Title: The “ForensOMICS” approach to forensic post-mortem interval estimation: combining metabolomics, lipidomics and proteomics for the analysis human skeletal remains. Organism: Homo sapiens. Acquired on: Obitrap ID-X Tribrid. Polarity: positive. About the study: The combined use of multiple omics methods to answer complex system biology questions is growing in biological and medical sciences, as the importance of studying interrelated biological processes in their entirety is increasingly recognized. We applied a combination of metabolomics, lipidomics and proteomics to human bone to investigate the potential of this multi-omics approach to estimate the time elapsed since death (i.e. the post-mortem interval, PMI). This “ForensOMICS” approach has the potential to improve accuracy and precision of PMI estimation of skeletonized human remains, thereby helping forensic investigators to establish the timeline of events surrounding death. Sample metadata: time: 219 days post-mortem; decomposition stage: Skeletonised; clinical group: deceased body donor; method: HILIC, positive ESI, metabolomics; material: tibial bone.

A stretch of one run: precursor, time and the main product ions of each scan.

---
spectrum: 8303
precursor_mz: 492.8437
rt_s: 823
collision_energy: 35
mz: [344.7550, 352.7187, 89.0597, 488.9971, 153.0297, 149.1365]
rel_int: [1000, 824, 817, 812, 803, 711]

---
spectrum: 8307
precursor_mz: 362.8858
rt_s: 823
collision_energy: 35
mz: [283.8956, 278.0800, 306.3587, 177.0145, 111.0256, 77.0980]
rel_int: [1000, 925, 888, 809, 790, 769]

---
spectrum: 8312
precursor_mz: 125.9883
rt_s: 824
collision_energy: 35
mz: [84.9594, 56.9645, 102.9699, 125.9859]
rel_int: [1000, 454, 82, 34]

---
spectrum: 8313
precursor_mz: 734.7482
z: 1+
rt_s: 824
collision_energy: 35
mz: [474.8331, 232.9274, 604.7903, 362.8860, 214.9170, 344.8754, 250.9376, 380.8965, 492.8436, 622.8005]
rel_int: [1000, 937, 765, 565, 490, 255, 191, 171, 164, 121]

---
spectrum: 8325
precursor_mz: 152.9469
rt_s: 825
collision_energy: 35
mz: [107.0005, 102.0216, 130.0165, 108.0439, 110.9169, 117.0540, 78.8691, 88.9901]
rel_int: [1000, 971, 879, 710, 476, 432, 395, 391]

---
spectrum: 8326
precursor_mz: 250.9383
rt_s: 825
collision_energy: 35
mz: [59.0488, 98.9839, 113.1185, 95.8715, 74.9110]
rel_int: [1000, 983, 174, 169, 167]

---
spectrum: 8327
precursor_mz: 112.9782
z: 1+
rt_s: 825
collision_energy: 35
mz: [71.9515, 70.0649, 95.0677]
rel_int: [1000, 243, 221]

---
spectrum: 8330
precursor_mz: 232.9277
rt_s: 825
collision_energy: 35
mz: [173.4606, 162.7644, 64.2335, 123.4784, 61.0440, 78.0772, 95.3005, 57.1162]
rel_int: [1000, 188, 175, 174, 165, 159, 149, 148]

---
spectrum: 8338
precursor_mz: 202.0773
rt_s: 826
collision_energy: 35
mz: [202.0771, 97.8693, 108.9275, 56.0387, 133.8638, 155.1656]
rel_int: [1000, 32, 31, 30, 29, 28]

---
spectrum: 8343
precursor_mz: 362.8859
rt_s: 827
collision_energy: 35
mz: [173.4584, 68.2015, 82.2770, 147.8004, 97.6996, 139.4212, 82.0236, 62.8849, 163.2181, 69.6182]
rel_int: [1000, 186, 175, 173, 152, 152, 151, 149, 149, 137]

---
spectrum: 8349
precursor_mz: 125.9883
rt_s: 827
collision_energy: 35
mz: [84.9594, 56.9646, 102.9699]
rel_int: [1000, 445, 110]

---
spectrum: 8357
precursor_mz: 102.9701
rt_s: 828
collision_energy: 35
mz: [86.0597, 56.9645, 84.9593, 92.0375]
rel_int: [1000, 359, 168, 115]

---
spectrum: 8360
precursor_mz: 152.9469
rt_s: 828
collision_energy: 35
mz: [107.0006, 102.0216, 130.0163, 108.0440, 74.0669, 54.0595]
rel_int: [1000, 921, 913, 519, 448, 360]

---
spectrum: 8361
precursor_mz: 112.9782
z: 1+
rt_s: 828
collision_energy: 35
mz: [71.9516, 96.0805, 54.0395, 95.0491, 82.0839]
rel_int: [1000, 494, 405, 403, 391]

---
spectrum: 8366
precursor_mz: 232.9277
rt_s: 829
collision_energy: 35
mz: [173.4565, 173.4655, 72.8521, 87.3910, 94.3383, 55.8671, 59.8500, 63.9436, 68.2796, 154.7184]
rel_int: [1000, 851, 391, 390, 372, 349, 345, 333, 329, 326]

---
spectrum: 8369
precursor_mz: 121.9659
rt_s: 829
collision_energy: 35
mz: [62.9287, 94.0648, 80.0493, 77.0383, 75.0582]
rel_int: [1000, 437, 421, 388, 368]

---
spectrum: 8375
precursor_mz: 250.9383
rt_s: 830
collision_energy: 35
mz: [59.0489, 98.9838, 61.9215, 162.1865, 84.0389]
rel_int: [1000, 883, 171, 167, 158]

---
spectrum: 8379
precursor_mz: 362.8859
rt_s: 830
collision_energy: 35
mz: [173.4626, 68.4998, 250.6957, 65.7081, 258.0854, 97.5077, 218.3721, 149.0856, 147.7028, 174.6902]
rel_int: [1000, 164, 162, 161, 154, 153, 153, 150, 136, 131]

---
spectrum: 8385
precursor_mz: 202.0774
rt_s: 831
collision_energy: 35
mz: [202.0771, 173.4624, 70.3231, 88.6242, 84.2103, 54.2985, 76.3065, 102.2465, 91.4441, 104.3120]
rel_int: [1000, 260, 33, 33, 32, 31, 29, 29, 29, 28]

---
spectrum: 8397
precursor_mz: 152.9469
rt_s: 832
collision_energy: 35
mz: [107.0003, 130.0164, 102.0216, 126.0538, 112.0061, 62.9558, 124.1506, 108.0440, 88.9900]
rel_int: [1000, 707, 520, 461, 455, 399, 385, 367, 348]

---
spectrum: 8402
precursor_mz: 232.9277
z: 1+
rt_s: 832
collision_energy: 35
mz: [125.1226, 158.9544, 148.9900, 53.0730, 60.0490, 72.0557]
rel_int: [1000, 924, 821, 792, 758, 750]

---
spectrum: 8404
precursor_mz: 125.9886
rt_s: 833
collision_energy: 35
mz: [84.9594, 56.9645, 102.9699, 125.9858]
rel_int: [1000, 516, 132, 34]

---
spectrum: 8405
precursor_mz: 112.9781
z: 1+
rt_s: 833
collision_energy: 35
mz: [71.9516, 96.0802, 70.0649, 78.9485, 65.0397, 85.1134]
rel_int: [1000, 624, 481, 405, 403, 389]

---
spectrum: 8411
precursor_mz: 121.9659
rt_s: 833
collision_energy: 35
mz: [62.9288, 94.0646, 93.0569, 105.8840, 89.0605]
rel_int: [1000, 639, 616, 502, 456]

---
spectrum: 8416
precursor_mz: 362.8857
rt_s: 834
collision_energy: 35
mz: [197.2491, 117.0583, 291.2096, 104.9920, 132.8346, 72.9037]
rel_int: [1000, 993, 987, 984, 948, 892]

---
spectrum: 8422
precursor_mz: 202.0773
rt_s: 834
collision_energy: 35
mz: [202.0772, 69.1023, 146.9823, 104.8472, 168.9011]
rel_int: [1000, 41, 35, 32, 30]

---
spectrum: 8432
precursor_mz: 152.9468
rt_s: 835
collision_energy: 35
mz: [130.0164, 102.0216, 108.0439, 107.0006, 107.9455, 59.8979]
rel_int: [1000, 699, 628, 556, 375, 366]

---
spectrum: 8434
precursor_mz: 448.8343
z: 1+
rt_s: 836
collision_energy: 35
mz: [206.9283, 336.8866, 318.8750, 249.1523, 73.0282, 194.0862, 160.9232, 326.3551]
rel_int: [1000, 730, 659, 411, 403, 367, 337, 321]

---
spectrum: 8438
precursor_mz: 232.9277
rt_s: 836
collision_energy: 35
mz: [216.0155, 63.0328, 123.0640, 178.0650, 70.0525]
rel_int: [1000, 942, 917, 898, 883]

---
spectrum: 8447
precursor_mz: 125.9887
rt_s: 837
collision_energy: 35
mz: [84.9594, 56.9646, 102.9699, 125.9859, 81.0332, 120.9805, 53.0384]
rel_int: [1000, 530, 165, 34, 27, 27, 25]
